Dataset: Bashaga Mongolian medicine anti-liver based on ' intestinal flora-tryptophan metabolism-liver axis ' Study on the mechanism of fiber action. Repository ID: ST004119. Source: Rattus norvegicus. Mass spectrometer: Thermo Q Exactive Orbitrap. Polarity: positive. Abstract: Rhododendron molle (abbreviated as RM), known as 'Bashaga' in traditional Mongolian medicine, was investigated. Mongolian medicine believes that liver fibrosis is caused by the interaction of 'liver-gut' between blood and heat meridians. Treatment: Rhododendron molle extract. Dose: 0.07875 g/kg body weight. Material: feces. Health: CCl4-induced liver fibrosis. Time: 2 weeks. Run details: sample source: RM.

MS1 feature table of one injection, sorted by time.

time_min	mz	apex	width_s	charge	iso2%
10.03	495.3079	1.1e6	9	-	-
10.03	389.3049	1.0e6	9	-	-
10.03	359.3056	7.8e5	11	-	-
10.03	314.2688	7.7e5	6	-	-
10.03	495.3886	7.6e5	6	-	-
10.03	419.3144	7.0e5	13	-	-
10.03	501.3918	2.9e5	11	-	-
10.03	239.2366	2.9e5	11	-	-
10.03	353.2667	2.7e5	11	-	-
10.03	370.4045	2.7e5	45	-	-
10.03	400.3291	2.3e5	13	-	-
10.07	473.3450	2.4e6	11	1	-
10.07	570.4203	2.2e6	8	1	-
10.07	303.2318	1.8e6	8	-	-
10.07	379.2843	1.1e6	13	-	-
10.07	373.3100	7.9e5	24	-	-
10.07	411.2873	4.4e5	8	-	-
10.07	575.3754	3.2e5	8	-	-
10.07	855.4597	2.7e5	13	-	-
10.07	440.3236	2.4e5	8	-	-
10.07	443.1827	1.7e5	26	-	-
10.10	407.3368	1.7e6	11	1	-
10.10	415.3204	1.0e6	13	-	-
10.10	833.4790	6.7e5	26	1	-
10.10	437.3026	6.4e5	8	-	-
10.10	371.2950	6.2e5	11	-	-
10.10	227.6165	6.1e5	6	-	-
10.10	483.3443	4.1e5	30	-	-
10.10	377.3257	2.9e5	11	-	-
10.10	305.2473	2.7e5	11	-	-
10.10	397.2712	2.6e5	26	-	-
10.10	149.0962	2.4e5	41	-	-
10.14	297.2405	1.5e6	15	-	-
10.14	336.3107	1.3e6	8	-	-
10.14	397.3433	7.2e5	13	-	-
10.14	333.2997	3.2e5	17	-	-
10.14	425.3049	2.9e5	13	-	-
10.14	174.9568	2.7e5	36	-	-
10.14	330.3364	2.6e5	38	-	-
10.14	282.9104	2.5e5	49	-	-
